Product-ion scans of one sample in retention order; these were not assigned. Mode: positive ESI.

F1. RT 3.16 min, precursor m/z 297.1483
# strong
279.1345 297.1508
# medium
178.9998 211.0747 223.0724 225.0951 237.0898 251.1069 261.1825 280.1403

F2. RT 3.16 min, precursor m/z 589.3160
# strong
586.3080 589.3128
# medium
89.0600 133.0852 578.3180 578.8210 586.8083 587.3082
# weak
177.1118 437.2423

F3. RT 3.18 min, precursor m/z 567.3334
# strong
87.0427 89.0602 133.0853 177.1118 564.2932
# medium
137.0583 199.0935 283.1738 331.1727 375.1252

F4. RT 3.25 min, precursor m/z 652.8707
# strong
89.0599 133.0855 337.1037 644.3661 644.8641
# medium
177.1119 338.1063 349.1843 633.3698 641.8871

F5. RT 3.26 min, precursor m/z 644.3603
# strong
89.0598 133.0857 177.1123 437.2330 633.3671 644.3635
# medium
287.1507 349.1833 393.2108 642.3931

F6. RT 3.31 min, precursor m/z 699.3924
# strong
89.0600 133.0855 177.1109 688.3892 688.8907 696.3704 696.8766 697.3809
# medium
481.2625 689.3895

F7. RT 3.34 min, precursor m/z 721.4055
# strong
89.0597 133.0850 710.4003 710.9007 718.3824 718.8893 719.3955
# medium
177.1121 437.2375 711.4072

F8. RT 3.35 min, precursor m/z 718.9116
# strong
89.0597 133.0856 177.1127 707.9234 710.4020 710.9023 711.4058
# medium
437.2368 481.2627 525.2845

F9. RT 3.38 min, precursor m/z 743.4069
# strong
743.4057
# medium
732.4147 732.9172 740.3962 740.9122 741.4239
# weak
89.0593 133.0858 177.1120 733.4180

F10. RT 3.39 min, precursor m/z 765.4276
# strong
762.9248 765.4195
# medium
89.0598 133.0852 754.4289 754.9257 762.4111 763.4405
# weak
177.1104 755.4296

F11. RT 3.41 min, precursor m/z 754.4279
# strong
89.0593 133.0856 177.1118 751.9509 754.4227
# medium
349.1817 393.2131 569.3113 613.3461 752.4541

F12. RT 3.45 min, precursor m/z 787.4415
# strong
787.4347
# medium
89.0597 133.0855 776.9444 784.4230 784.9455 785.4532
# weak
177.1109 525.2875 776.4410

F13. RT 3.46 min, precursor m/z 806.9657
# strong
89.0594 133.0858 806.9574
# medium
437.2371 525.2852 795.9742 798.4543 798.9525 799.4615 804.9878

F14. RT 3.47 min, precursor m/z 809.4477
# strong
809.4456
# medium
806.4342 806.9622 807.4639
# weak
89.0605 133.0853 177.1133 798.4609 798.9543 799.4550

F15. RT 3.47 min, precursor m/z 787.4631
# strong
89.0603 133.0858 177.1116 776.4408 784.4207 784.9476 785.4556
# medium
481.2608 776.9429 785.9443

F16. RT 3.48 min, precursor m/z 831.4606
# strong
831.4583
# medium
133.0856 828.4556 828.9680 829.4806
# weak
89.0602 349.1830 820.4764 820.9650 821.4730

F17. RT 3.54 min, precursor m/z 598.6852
# strong
345.1806 470.2651 595.3494 596.3530
# medium
166.0861 346.1840 471.2683
# weak
180.1019 285.1595 472.2714

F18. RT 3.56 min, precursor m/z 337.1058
# strong
337.1047
# weak
105.0329 199.1219 214.1511 273.1154 290.1682 303.1307 326.1585 326.6571 335.1810

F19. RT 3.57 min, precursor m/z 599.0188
# strong
345.1809 595.3483 596.3529 597.3557
# medium
89.0599 133.0857 166.0867 346.1836 470.2661 471.2679

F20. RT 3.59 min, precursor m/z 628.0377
# strong
89.0595 133.0868 177.1139 344.1718 468.2464 593.3359 625.3687 626.3596
# medium
301.1544 594.3319

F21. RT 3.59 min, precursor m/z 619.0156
# strong
89.0577 133.0848 569.3073 613.3483
# medium
90.0640 177.1136 437.2364 481.2577 613.6727 614.0110

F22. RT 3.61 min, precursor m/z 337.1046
# strong
337.1045
# medium
335.1826
# weak
125.0983 221.1183 222.0390 233.0428 268.1057 292.1526 318.1815 326.1589

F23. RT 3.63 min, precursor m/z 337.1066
# strong
337.1049
# medium
335.1827
# weak
75.0139 109.1013 149.1032 164.0710 209.0977 245.1450 325.1432 335.0978

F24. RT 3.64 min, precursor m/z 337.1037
# strong
337.1042
# medium
335.1823
# weak
147.0797 174.0636 181.0409 208.0963 282.0874 302.1721 326.1604 335.1078

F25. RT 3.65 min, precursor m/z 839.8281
# strong
89.0600 133.0837 177.1113 180.1004
# medium
181.1066 221.1411 283.1762 305.1676 371.2270 481.2523

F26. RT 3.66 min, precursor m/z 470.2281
# strong
345.1446 470.2275
# medium
180.1034 346.1499
# weak
89.0600 164.0677 285.1202 317.1515 451.2220 467.2621

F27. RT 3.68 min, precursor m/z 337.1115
# strong
335.1832
# weak
127.0973 151.0695 159.0422 160.0747 181.0878 212.2595 240.9969 278.0697 301.1990

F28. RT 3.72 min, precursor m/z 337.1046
# strong
337.1050
# medium
335.1828
# weak
99.0415 126.0638 131.0840 154.8558 263.0988 268.0942 319.1921 335.1115

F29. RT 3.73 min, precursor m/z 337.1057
# strong
337.1039
# medium
335.1822
# weak
152.0643 167.0708 229.1340 277.2412 285.1116 299.1674 311.1992 335.2210

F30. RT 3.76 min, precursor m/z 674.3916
# strong
674.3885
# medium
365.1374 424.2214 549.3041
# weak
257.1277 337.1059 343.1691 423.2140 550.3034 672.3762

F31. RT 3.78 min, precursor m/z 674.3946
# strong
549.3107 674.3921
# medium
343.1684 365.1371 423.2169 424.2225 550.3151
# weak
257.1273 325.1554 425.2242

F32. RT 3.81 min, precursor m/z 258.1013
# strong
105.0327 163.0750 174.0610 215.0218
# medium
96.0711 160.0867 164.0794 167.0239 233.0392 241.0446

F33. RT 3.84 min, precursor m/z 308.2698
# strong
291.1563 298.1647 308.2722
# medium
97.0977 107.0835 122.0968 192.1729 209.1061 258.0931 273.1142

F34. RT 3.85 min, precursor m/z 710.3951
# strong
365.1354 708.3755 710.3905
# medium
337.1092 366.1456 458.2103 460.2253 466.2580 585.3039 708.2217

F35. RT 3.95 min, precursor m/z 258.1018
# strong
215.0231 258.1019
# medium
105.0332 163.0748 164.0801 179.0029 197.0115 197.0847 206.0897
# weak
209.0656

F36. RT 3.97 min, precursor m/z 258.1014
# strong
215.0225 258.1013
# medium
105.0335 160.9913 163.0749 164.0781 179.0022 197.0118 197.0838 206.0873

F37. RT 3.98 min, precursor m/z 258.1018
# strong
163.0733 197.0126 215.0228 258.0999
# medium
105.0334 164.0795 179.0002 197.0824 206.0889 209.0661

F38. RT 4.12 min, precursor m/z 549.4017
# strong
337.1050 549.3970
# medium
233.0771
# weak
184.0721 233.1080 337.1931 338.1038 339.2712 527.2096 547.3238

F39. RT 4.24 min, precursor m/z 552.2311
# strong
395.2239 413.2376 511.1993 529.2134
# medium
431.2495 449.2610 530.2103 547.2208 548.2322 549.3558

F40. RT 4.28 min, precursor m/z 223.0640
# strong
81.0365 105.0306 141.0910 148.1235 150.0439 205.1286 207.0278 209.0078 210.0069 211.0171

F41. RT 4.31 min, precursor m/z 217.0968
# strong
217.0985
# medium
105.0342
# weak
139.0598 176.0582 194.0871 194.1147 195.0552 197.0191 204.0500 215.0229

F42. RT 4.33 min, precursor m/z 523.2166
# strong
523.2186
# medium
117.0719 151.1099 403.1685 463.1959 520.2983 521.2683 521.3074
# weak
125.0932 153.0882

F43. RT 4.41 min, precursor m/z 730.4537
# strong
730.4536
# medium
480.2856 605.3714
# weak
313.1895 478.2770 479.2770 481.2906 606.3696 726.4191 728.4409

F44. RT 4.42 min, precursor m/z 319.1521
# strong
319.1501
# medium
165.0889
# weak
109.1400 137.0575 145.0918 161.1230 218.0727 241.2336 301.1479 317.1767

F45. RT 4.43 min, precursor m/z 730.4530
# strong
730.4560
# medium
313.1908 480.2834 605.3694 728.4410
# weak
478.2774 479.2795 481.2883 604.3632 606.3761

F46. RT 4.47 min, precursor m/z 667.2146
# strong
337.1044 353.0982
# medium
354.1020
# weak
167.0674 338.1100 353.0485 355.1059

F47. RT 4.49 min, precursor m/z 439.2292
# strong
439.2296
# medium
84.0802 204.1723
# weak
127.0863 146.0892 223.0565 229.1862 311.1387 401.2743 437.2181

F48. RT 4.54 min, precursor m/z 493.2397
# strong
493.2405
# medium
491.3123
# weak
99.0480 149.0599 155.0729 166.0992 273.0935 305.1342 474.3199 490.3389

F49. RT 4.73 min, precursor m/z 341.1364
# strong
163.0744 341.1349
# medium
105.0352 321.1930 339.1085
# weak
150.0598 164.0787 283.1110 330.1845 332.1436

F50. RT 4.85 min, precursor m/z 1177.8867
# strong
357.2789
# medium
358.2824 375.2894 749.5711
# weak
339.2674 359.2853 376.2934 750.5765 785.5927 786.5977

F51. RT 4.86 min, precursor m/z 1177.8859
# strong
357.2788 375.2894
# medium
358.2814 749.5717 750.5776
# weak
339.2701 359.2860 376.2928 785.5934 786.5960

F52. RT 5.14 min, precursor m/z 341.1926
# strong
163.0752 341.1917
# medium
105.0331
# weak
157.0831 269.1321 279.1836 337.1383 338.0961 339.1156 339.1908

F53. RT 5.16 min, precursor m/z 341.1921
# strong
163.0747 341.1924
# weak
105.0334 164.0774 215.0255 241.9939 285.1367 300.8784 323.1722 339.1183

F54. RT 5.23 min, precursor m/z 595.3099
# strong
595.3085
# medium
593.2837 593.3331
# weak
183.1473 357.2786 385.2208 415.2759 572.4017 592.3579 592.4012

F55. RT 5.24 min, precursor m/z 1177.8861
# strong
357.2789 358.2821 785.5936
# medium
375.2894 786.5967
# weak
215.1791 339.2679 359.2853 376.2929 787.6008

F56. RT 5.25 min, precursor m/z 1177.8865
# strong
357.2789 358.2818 785.5936
# medium
375.2891 786.5965
# weak
215.1791 339.2679 359.2850 376.2926 787.6001

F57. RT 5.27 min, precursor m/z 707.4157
# strong
149.0596
# medium
150.0629 315.1226
# weak
316.1258

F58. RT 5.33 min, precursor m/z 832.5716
# strong
299.2579 440.2776
# medium
441.2797
# weak
300.2630 357.2765 379.2247 383.3284 422.2651 441.2103 442.2795

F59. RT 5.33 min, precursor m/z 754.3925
# strong
149.0591 299.2576 440.2769
# medium
300.2596 422.2676 441.2098 441.2815
# weak
150.0611 268.2669 337.1049

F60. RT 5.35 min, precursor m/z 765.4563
# strong
149.0593
# medium
315.1220 397.3096 415.3203
# weak
150.0622 316.1235 398.3143 416.3253 469.0495 763.3415

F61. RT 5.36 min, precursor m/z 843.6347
# strong
397.3097 398.3129 415.3212 416.3233
# medium
357.2782 413.3081
# weak
399.3134 451.0469 825.6251 843.6356

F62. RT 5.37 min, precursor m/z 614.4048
# strong
282.2789 300.2889
# medium
283.2827 301.2929
# weak
227.1267 252.2689 264.2707 284.2744 337.1054 611.3369

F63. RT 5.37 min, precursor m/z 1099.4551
# strong
1099.4598
# medium
1039.4452
# weak
417.2473 477.2610 680.3153 799.3361 859.3718 979.3940 980.4152 1040.4452

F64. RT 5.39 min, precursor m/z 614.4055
# strong
282.2783 300.2898
# medium
264.2680 283.2802 301.2953 337.1077
# weak
149.0586 252.2690 334.0900 611.3474

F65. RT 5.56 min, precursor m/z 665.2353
# strong
337.1048 351.1204
# medium
352.1246
# weak
338.1075 353.1285

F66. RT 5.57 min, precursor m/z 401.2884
# strong
401.2870
# weak
81.0729 105.0379 242.1156 269.0693 291.2853 345.1457 383.3360 399.0780 399.2782

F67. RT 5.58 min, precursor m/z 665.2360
# strong
337.1042 351.1196
# medium
338.1068 352.1229
# weak
353.1269

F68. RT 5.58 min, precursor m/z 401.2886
# strong
401.2866
# weak
149.0536 203.0769 271.0709 345.1474 350.1058 384.3101 399.0694 399.2410 399.3138

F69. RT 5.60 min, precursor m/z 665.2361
# strong
337.1041 351.1203
# medium
338.1071 352.1238
# weak
339.1081 663.4218

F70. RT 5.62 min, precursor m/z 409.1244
# strong
409.1281
# medium
84.0798 147.1130 208.1722 254.1443 407.0079 407.1411 407.2453 407.2851
# weak
302.9577

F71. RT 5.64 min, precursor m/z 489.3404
# strong
489.3401
# medium
487.3459
# weak
81.0677 120.0536 175.1497 215.0238 215.0555 261.1056 466.7630 473.3922

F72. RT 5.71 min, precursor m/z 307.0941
# strong
307.0940
# medium
149.0623 163.0773 305.2998
# weak
129.1009 165.0917 248.2998 289.2183 290.2185 305.1653

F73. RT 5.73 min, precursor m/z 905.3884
# strong
905.3898
# medium
291.1149 313.2714 546.2688 845.3840 903.5381
# weak
425.2221 545.2658 728.4548 785.3296

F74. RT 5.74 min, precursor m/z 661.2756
# strong
337.1067 347.1600
# medium
235.0336 291.0963 338.1068 345.1817 348.1667
# weak
149.0629 346.1793 658.3987

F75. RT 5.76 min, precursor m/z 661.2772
# strong
337.1047 347.1577
# medium
254.1437 291.1002 345.1786 348.1574 351.1162
# weak
143.0682 200.1224 366.1447

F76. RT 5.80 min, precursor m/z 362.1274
# strong
163.0754
# medium
105.0337 164.0782 362.1277
# weak
106.0357 197.0117 215.0211

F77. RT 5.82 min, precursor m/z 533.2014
# strong
362.1280
# medium
105.0335 163.0753 363.1309 503.1383
# weak
197.0146 215.0229 504.1385 521.1402 531.3679

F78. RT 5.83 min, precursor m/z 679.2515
# strong
337.1048 365.1354
# medium
338.1082 366.1402
# weak
339.1099 367.1431 676.4028 676.9020

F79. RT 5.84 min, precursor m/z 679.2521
# strong
337.1044 365.1352
# medium
338.1072 366.1405
# weak
339.1108 676.4037 676.9046

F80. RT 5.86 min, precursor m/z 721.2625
# strong
365.1366 379.1134
# medium
163.0761 366.1397 380.1185
# weak
164.0792 365.2626 367.1414 381.1133

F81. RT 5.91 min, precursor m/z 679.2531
# strong
337.1045 365.1349
# medium
338.1098 366.1389
# weak
335.2200 367.1419

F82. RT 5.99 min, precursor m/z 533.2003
# strong
362.1275
# medium
163.0753 363.1317 503.1378
# weak
105.0332 149.0594 197.0114 301.1081 399.1107 504.1410

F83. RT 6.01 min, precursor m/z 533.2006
# strong
362.1273
# medium
163.0748 363.1303 503.1371
# weak
105.0333 215.0224 301.1096 399.1111 504.1407 521.1479

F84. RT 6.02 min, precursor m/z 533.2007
# strong
362.1276
# medium
105.0337 163.0752 363.1320 399.1101 503.1378
# weak
197.0117 215.0216 301.1093 521.1475

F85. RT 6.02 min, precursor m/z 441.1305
# strong
163.0748
# medium
101.0701 105.0340 164.0770
# weak
133.0890 165.0828 205.1577 343.1545 438.2783 438.7910

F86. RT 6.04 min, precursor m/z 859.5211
# strong
859.5186
# medium
133.0847 855.5944 857.0408 857.5357
# weak
89.0574 177.1121 247.2044 365.1362 856.5816

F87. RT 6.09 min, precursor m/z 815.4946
# strong
813.0092 813.5125 815.4893
# medium
133.0859
# weak
89.0585 177.1121 221.1378 247.2060 291.2313 812.4795

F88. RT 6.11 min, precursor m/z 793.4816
# strong
790.9969 791.5013 793.4770
# weak
89.0597 133.0856 177.1121 221.1381 247.2065 291.2274 790.4686

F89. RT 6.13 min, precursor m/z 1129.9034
# strong
359.2950 753.6042
# medium
341.2845 360.2982 754.6078
# weak
195.1384 323.2735 735.5933 736.5972 755.6123

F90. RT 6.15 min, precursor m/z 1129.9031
# strong
359.2949 753.6039
# medium
341.2842 360.2982 754.6076
# weak
195.1381 323.2741 735.5938 736.5967 755.6118

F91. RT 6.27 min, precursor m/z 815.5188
# strong
815.5146
# weak
89.0576 133.0845 177.1139 463.2531 469.2349 811.5629 812.5567 813.0118 813.5052

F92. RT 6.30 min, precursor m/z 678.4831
# strong
337.1045 365.1351 678.4764
# medium
89.0597 133.0867 366.1406 379.1518
# weak
177.1107 338.1077 380.1540

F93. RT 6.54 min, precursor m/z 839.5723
# strong
839.5721
# weak
89.0593 133.0856 835.6201 836.6235

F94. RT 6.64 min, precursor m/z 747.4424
# strong
445.2324
# medium
446.2368
# weak
179.0676 259.0356 315.0961 333.1086 389.1706 447.2371

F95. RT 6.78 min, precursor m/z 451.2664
# strong
451.2672
# weak
89.0572 133.0839 177.1097 191.1057 219.1226 229.1620 431.3386 435.3639 449.2533

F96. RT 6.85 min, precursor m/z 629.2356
# strong
629.2371
# medium
261.1101 325.1988 409.1253
# weak
89.0610 337.1007 507.2033 508.2016 611.4700 627.3445

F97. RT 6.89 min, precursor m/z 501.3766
# strong
499.3762 501.3787
# weak
93.0709 115.0783 264.7059 287.1449 312.1114 395.2087 485.3474 498.2760

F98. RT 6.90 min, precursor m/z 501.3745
# strong
501.3759
# medium
499.3749
# weak
89.0603 261.1076 303.1950 327.2505 443.3260 480.3594 498.2636 498.3650

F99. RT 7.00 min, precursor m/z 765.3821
# strong
337.1014 451.2647 452.2737
# weak
338.1172 449.2528 453.2818 761.5174 761.5843 762.4951 763.4878

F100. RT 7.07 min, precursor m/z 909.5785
# strong
909.5771
# medium
905.9965 907.5513
# weak
337.0983 435.3047 592.3175 615.4190 905.5762 906.4223 906.5032

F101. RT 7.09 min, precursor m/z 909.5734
# strong
909.5747
# medium
907.5375 907.6097
# weak
133.0841 863.5788 905.5084 905.6338 905.9994 906.4950 906.5465

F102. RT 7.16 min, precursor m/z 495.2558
# strong
495.2542
# medium
493.3307
# weak
133.0829 205.0241 251.0445 283.1748 363.1686 439.1952 479.3944 492.3440

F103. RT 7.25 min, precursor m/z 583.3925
# strong
583.3913
# weak
81.0301 123.1165 163.0753 186.1239 233.1746 244.1640 251.1839 580.3777 581.3868

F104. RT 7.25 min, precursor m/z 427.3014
# strong
427.3036
# medium
161.1310 425.2890
# weak
95.0877 97.1035 173.1004 217.1906 411.3569 412.3440 425.3469

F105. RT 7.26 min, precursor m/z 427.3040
# strong
425.2898 427.3021
# weak
95.0850 109.1013 159.1218 161.1333 203.1889 229.1349 411.3210 411.3554

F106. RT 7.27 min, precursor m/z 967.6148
# strong
967.6199
# medium
921.6176 963.6624 964.6794 965.5819 965.6482
# weak
88.0501 265.1371 497.2805 880.8457

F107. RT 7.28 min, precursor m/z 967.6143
# strong
967.6177
# medium
965.5868
# weak
87.0436 509.3362 515.3737 603.6929 615.4252 963.6165 964.6774 965.5279

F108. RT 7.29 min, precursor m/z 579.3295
# strong
180.9899 235.0015 244.9832 262.9955 449.1914 505.2539 579.3327
# medium
188.9944 216.9886 523.2629

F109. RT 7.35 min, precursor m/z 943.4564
# strong
601.3129 602.3173
# medium
315.0963
# weak
179.0671 259.0328 471.1731 527.2364 545.2471 601.2445 603.3192

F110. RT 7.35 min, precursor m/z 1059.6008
# strong
601.3127
# medium
315.0970 602.3168
# weak
179.0682 471.1778 499.2441 501.2629 527.2425 545.2538 603.3174

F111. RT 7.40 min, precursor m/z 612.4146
# strong
612.4149
# weak
117.0910 157.1087 180.9899 259.0349 279.1933 608.8815 609.2855 609.9249 610.4297

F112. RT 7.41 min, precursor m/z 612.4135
# strong
612.4147
# weak
117.0906 175.1317 186.1211 215.1432 244.1683 595.3276 609.9031 609.9413 610.4456

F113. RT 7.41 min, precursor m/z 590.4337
# strong
108.0856 115.0735 117.0903 137.1089 175.1329
# medium
133.0832 233.1718 291.2145 411.3589 587.3625

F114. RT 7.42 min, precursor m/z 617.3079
# strong
617.3073
# medium
615.4485
# weak
179.0657 259.0375 269.1357 315.0994 389.1721 613.4153 613.9183 614.4170

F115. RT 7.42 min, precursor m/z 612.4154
# strong
612.4153
# weak
117.0907 233.1673 259.0303 315.0927 595.3217 609.3840 609.4282 609.9321 610.4390

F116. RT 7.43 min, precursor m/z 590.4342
# strong
117.0892 143.0317 175.1305 233.1720
# medium
137.1058 152.9950 166.1324 189.0401 291.2153 397.2076

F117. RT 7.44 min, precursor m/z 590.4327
# strong
117.0896 175.1329 587.4075
# medium
101.0981 108.0883 157.1030 209.0580 233.1769 265.1221 291.2177

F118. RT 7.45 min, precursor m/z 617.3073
# strong
617.3069
# medium
315.0964
# weak
179.0696 259.0351 269.1350 389.1655 613.4114 613.9259 614.4190 615.4323

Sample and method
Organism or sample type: Homo sapiens
Acquired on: maXis
Preparation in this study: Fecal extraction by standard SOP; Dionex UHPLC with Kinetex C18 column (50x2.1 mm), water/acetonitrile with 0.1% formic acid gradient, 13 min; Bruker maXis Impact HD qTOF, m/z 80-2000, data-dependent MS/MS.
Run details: material: feces
Study: Danone fermentation study
Accession: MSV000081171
